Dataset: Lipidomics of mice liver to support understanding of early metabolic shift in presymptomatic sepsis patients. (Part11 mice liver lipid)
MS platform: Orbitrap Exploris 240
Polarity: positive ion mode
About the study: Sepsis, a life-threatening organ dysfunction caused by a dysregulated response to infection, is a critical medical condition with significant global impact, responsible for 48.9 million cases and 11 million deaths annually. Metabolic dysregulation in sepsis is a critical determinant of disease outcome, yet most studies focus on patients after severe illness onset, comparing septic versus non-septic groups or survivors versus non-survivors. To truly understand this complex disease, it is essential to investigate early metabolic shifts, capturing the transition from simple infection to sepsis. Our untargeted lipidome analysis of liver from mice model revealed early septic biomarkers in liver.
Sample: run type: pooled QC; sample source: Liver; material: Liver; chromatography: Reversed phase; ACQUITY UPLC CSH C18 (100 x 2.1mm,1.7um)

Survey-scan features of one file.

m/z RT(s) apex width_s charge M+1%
1442.402 881 2.5e7 4 1 138
647.559 886 1.2e7 4 1 42
642.603 886 6.4e6 4 1 41
663.533 886 4.1e6 5 1 44
1272.128 886 2.6e6 3 1 85
798.639 890 2.6e6 6 1 60
1262.393 891 6.5e6 4 1 125
650.645 894 2.2e6 4 1 47
672.627 894 2.1e6 4 1 48
721.577 896 9.3e6 7 1 46
737.546 896 2.8e6 10 1 41
772.684 897 1.9e7 7 1 53
699.596 897 1.5e7 7 1 49
758.670 897 2.8e6 7 1 47
744.653 897 2.6e6 7 1 53
812.655 899 5.7e7 3 1 58
1337.413 904 7.0e6 3 1 114
1336.411 904 4.9e6 3 - -
882.732 904 2.6e6 5 1 68
826.670 904 2.1e6 5 1 49
812.655 905 8.8e8 4 1 58
868.717 905 1.5e8 5 1 63
795.628 905 1.0e8 4 1 62
817.610 905 8.6e7 6 1 64
840.686 905 6.4e7 5 1 56
854.702 905 4.7e7 5 1 71
833.584 905 2.5e7 6 1 60
838.670 905 1.8e7 4 1 71
713.549 905 3.0e6 4 1 51
535.378 905 2.4e6 4 - -
645.487 905 2.4e6 4 1 48
577.424 905 2.1e6 4 - -
603.440 905 2.0e6 4 1 44
202.078 905 1.4e7 5 1 11
203.086 905 3.3e6 3 - -
853.681 906 2.1e6 7 - -
926.759 907 2.8e6 3 1 62
721.578 911 4.2e6 10 - -
1467.006 913 7.4e6 3 1 92
1410.430 917 3.0e6 3 1 135
870.697 924 3.1e6 4 1 64
926.760 924 2.8e6 4 1 67
1469.022 927 2.6e6 4 1 90
868.739 935 2.7e6 5 1 55
894.754 937 2.9e6 5 1 62
918.755 937 2.0e6 7 1 62
949.726 939 2.9e6 5 1 75
965.699 939 2.7e6 4 1 70
1000.833 939 2.0e6 4 1 73
944.770 939 5.9e6 5 1 69
880.718 941 6.5e7 4 1 65
885.673 941 2.0e7 5 1 64
901.647 941 8.2e6 5 1 64
863.691 941 4.6e6 4 1 68
936.780 941 3.4e7 4 1 73
908.749 941 1.2e7 5 1 66
922.765 941 1.0e7 5 1 77
968.770 941 2.6e6 4 1 71
818.723 947 2.2e6 6 1 54
844.739 949 5.4e6 7 1 59
849.694 949 3.0e6 6 1 56
900.801 949 2.4e6 6 1 64
875.710 951 4.1e6 7 1 60
891.684 951 2.7e6 7 1 55
870.754 952 9.2e6 7 1 58
926.816 952 3.7e6 7 1 64
989.783 952 2.3e6 4 2 140
924.801 953 3.4e6 5 1 64
896.770 953 2.0e7 4 1 61
901.725 953 8.3e6 4 1 64
952.833 953 7.4e6 4 1 70
917.699 953 5.5e6 4 1 64
938.817 953 3.4e6 4 1 70
894.754 953 2.2e6 5 1 65
700.628 955 8.6e6 9 1 48
756.690 955 8.1e6 9 1 52
742.674 955 2.5e6 10 1 50
920.770 955 8.0e6 5 1 69
705.583 955 5.9e6 11 1 48
925.726 955 3.9e6 5 1 68
976.832 955 3.3e6 4 1 62
941.700 955 2.9e6 5 1 68
728.659 955 2.4e6 9 1 50
946.786 956 5.0e6 4 1 67
951.742 956 2.4e6 5 1 65
896.770 964 2.2e6 5 1 60
922.785 964 2.2e6 5 1 67
820.739 966 5.0e6 5 1 60
876.800 966 2.8e6 5 1 56
825.694 966 2.5e6 5 1 60
851.710 967 6.5e6 5 1 59
867.684 967 3.3e6 4 1 59
888.801 967 2.6e6 5 1 66
846.754 967 1.4e7 5 1 61
902.816 967 6.9e6 5 1 56
872.770 969 3.9e7 5 1 60
928.832 969 1.6e7 5 1 62
877.725 969 1.3e7 5 1 61
914.817 969 6.9e6 5 1 62
893.699 969 6.6e6 5 1 61
898.785 970 3.6e7 4 1 66
954.848 970 1.3e7 4 1 70
903.741 970 1.2e7 4 1 62
919.715 970 6.8e6 5 1 66
926.817 970 6.7e6 4 1 62
940.833 970 6.2e6 4 1 68
922.785 972 3.5e6 5 1 66
896.770 972 2.2e6 4 1 67
829.798 982 2.0e7 4 1 54
885.861 982 1.0e7 4 1 60
834.753 982 9.2e6 4 1 56
857.829 982 4.2e6 4 1 55
906.792 982 4.1e6 4 1 64
850.728 982 4.0e6 4 1 57
871.845 982 3.9e6 4 1 60
911.746 982 2.7e6 4 1 60
822.754 983 3.3e6 5 1 57
878.815 983 2.1e6 5 1 53
848.770 985 1.7e7 5 1 57
853.725 985 5.8e6 5 1 61
890.817 985 2.9e6 5 1 59
869.699 985 2.5e6 5 1 56
874.786 985 3.8e7 4 1 64
930.848 985 1.6e7 5 1 64
879.741 985 1.2e7 5 1 58
904.832 985 8.4e6 5 1 58
916.833 985 6.3e6 4 1 64
895.715 985 5.9e6 5 1 56
900.801 986 2.5e7 4 1 64
956.864 986 9.7e6 5 1 65
905.757 986 8.3e6 5 1 66
921.731 986 4.4e6 5 1 62
942.848 986 4.3e6 4 1 64
928.832 986 4.1e6 5 1 52
202.078 986 2.4e6 6 1 11
932.864 1000 5.4e6 5 1 62
850.786 1000 5.0e6 4 1 56
906.847 1000 3.1e6 4 1 59
855.741 1000 2.6e6 4 1 60
876.801 1001 9.3e6 5 1 65
881.757 1001 4.9e6 5 1 58
897.731 1001 2.5e6 5 1 63
902.817 1002 7.3e6 5 1 65
958.880 1002 3.7e6 5 1 67
907.772 1002 3.6e6 5 1 66
1338.277 1012 3.0e6 5 1 96
369.352 1012 2.7e6 4 1 31
1333.322 1012 2.2e6 4 1 88
388.394 1260 2.9e6 327 1 30
